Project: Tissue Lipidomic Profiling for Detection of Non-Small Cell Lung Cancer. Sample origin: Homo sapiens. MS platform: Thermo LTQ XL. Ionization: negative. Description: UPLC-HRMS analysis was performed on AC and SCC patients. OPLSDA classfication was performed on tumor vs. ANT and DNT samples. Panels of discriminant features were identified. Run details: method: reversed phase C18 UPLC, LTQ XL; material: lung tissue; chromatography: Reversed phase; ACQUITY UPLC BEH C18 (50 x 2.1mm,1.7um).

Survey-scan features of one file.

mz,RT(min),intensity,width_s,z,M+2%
438.9823,8.59,5.7e4,30,-,-
443.0134,8.59,4.6e4,8,-,-
112.9806,8.64,2.7e5,26,-,-
621.5197,8.64,1.4e5,13,-,-
700.4932,8.64,7.3e4,20,-,-
720.5433,8.64,7.1e4,8,-,-
158.0810,8.64,5.7e4,7,-,-
673.4791,8.70,1.0e5,38,-,-
530.9886,8.70,6.3e4,77,-,-
504.9916,8.70,5.8e4,45,-,-
595.0012,8.70,5.1e4,16,-,-
563.0139,8.70,5.0e4,15,-,-
158.0347,8.70,4.8e4,21,-,-
847.5492,8.73,1.4e5,28,-,-
194.6419,8.73,1.1e5,25,-,-
136.8618,8.73,9.9e4,66,-,-
779.5029,8.73,8.6e4,18,-,-
538.9949,8.73,6.7e4,102,-,-
528.9915,8.73,6.0e4,7,-,-
194.8926,8.73,5.3e4,16,-,-
871.5692,8.75,1.2e5,18,-,-
503.0144,8.75,6.8e4,93,-,-
778.4429,8.75,5.2e4,20,-,-
564.9912,8.75,5.0e4,25,-,-
498.9820,8.75,4.2e4,11,-,-
715.5688,8.78,9.4e4,25,-,-
380.9785,8.78,4.8e4,10,-,-
752.5510,8.81,1.1e5,18,-,-
541.0111,8.81,5.2e4,25,-,-
162.0184,8.84,5.3e4,15,-,-
477.0165,8.84,5.0e4,18,-,-
599.0142,8.84,4.7e4,16,-,-
327.0057,8.84,4.6e4,7,-,-
804.6381,8.86,1.8e5,26,1,-
735.5170,8.86,1.0e5,39,-,-
207.1017,8.86,7.8e4,48,-,-
255.2325,8.86,7.1e4,104,-,-
443.0137,8.86,6.9e4,73,-,-
579.0075,8.86,5.9e4,51,-,-
123.9006,8.86,5.4e4,21,-,-
728.5233,8.89,2.4e5,13,1,-
804.5123,8.89,2.2e5,13,-,-
598.4967,8.89,2.0e5,21,-,-
804.4742,8.89,9.6e4,26,-,-
950.5067,8.89,8.2e4,10,-,-
210.9984,8.89,6.5e4,10,-,-
745.5566,8.92,8.8e4,23,-,-
201.1459,8.92,8.6e4,23,-,-
387.0062,8.92,6.6e4,121,-,-
474.9819,8.92,6.1e4,20,-,-
164.0704,8.92,5.8e4,30,-,-
552.9913,8.92,5.2e4,38,-,-
726.5356,8.95,2.5e5,50,-,-
584.9977,8.95,6.7e4,81,-,-
619.0219,8.95,6.4e4,89,-,-
492.9923,8.95,6.3e4,153,-,-
409.0103,8.95,5.2e4,13,-,-
844.5606,8.97,1.1e5,16,1,-
251.0919,8.97,7.0e4,64,-,-
729.1853,8.97,6.8e4,245,-,-
224.0265,8.97,5.3e4,8,-,-
337.0288,8.97,4.8e4,35,-,-
149.0083,9.00,2.3e5,25,-,-
297.0466,9.00,9.7e4,15,-,-
922.5783,9.00,8.9e4,20,-,-
240.0580,9.00,8.7e4,18,-,-
166.0393,9.00,8.6e4,21,-,-
315.0747,9.00,8.4e4,10,-,-
314.0775,9.03,1.1e5,25,-,-
637.0111,9.03,6.7e4,147,-,-
241.0559,9.03,6.5e4,18,-,-
460.9861,9.03,5.5e4,26,-,-
167.0367,9.03,5.0e4,7,-,-
392.9802,9.08,6.3e4,171,-,-
561.0171,9.08,5.1e4,15,-,-
497.0237,9.11,5.4e4,12,-,-
395.0122,9.11,5.0e4,38,-,-
281.0022,9.14,5.5e4,12,-,-
701.5342,9.14,5.3e4,12,-,-
760.5116,9.17,1.4e5,43,-,-
898.5791,9.19,2.0e5,30,-,-
826.5962,9.19,6.8e4,8,-,-
528.9923,9.19,5.6e4,66,-,-
132.0554,9.19,4.9e4,10,-,-
571.4970,9.22,1.3e5,28,-,-
794.5846,9.22,6.7e4,10,-,-
771.5730,9.22,6.2e4,15,-,-
762.5406,9.30,1.9e5,35,1,-
111.0186,9.30,4.8e4,22,-,-
830.6740,9.36,1.3e5,22,1,-
831.5124,9.36,6.6e4,23,-,-
559.0019,9.36,5.5e4,63,-,-
438.9823,9.36,5.5e4,28,-,-
260.9964,9.36,5.1e4,22,-,-
507.0071,9.36,5.1e4,33,-,-
571.0017,9.36,5.1e4,17,-,-
820.5628,9.39,2.3e5,27,1,41
690.5073,9.39,1.8e5,27,1,-
899.5840,9.39,1.1e5,28,-,-
770.5690,9.39,1.1e5,20,-,-
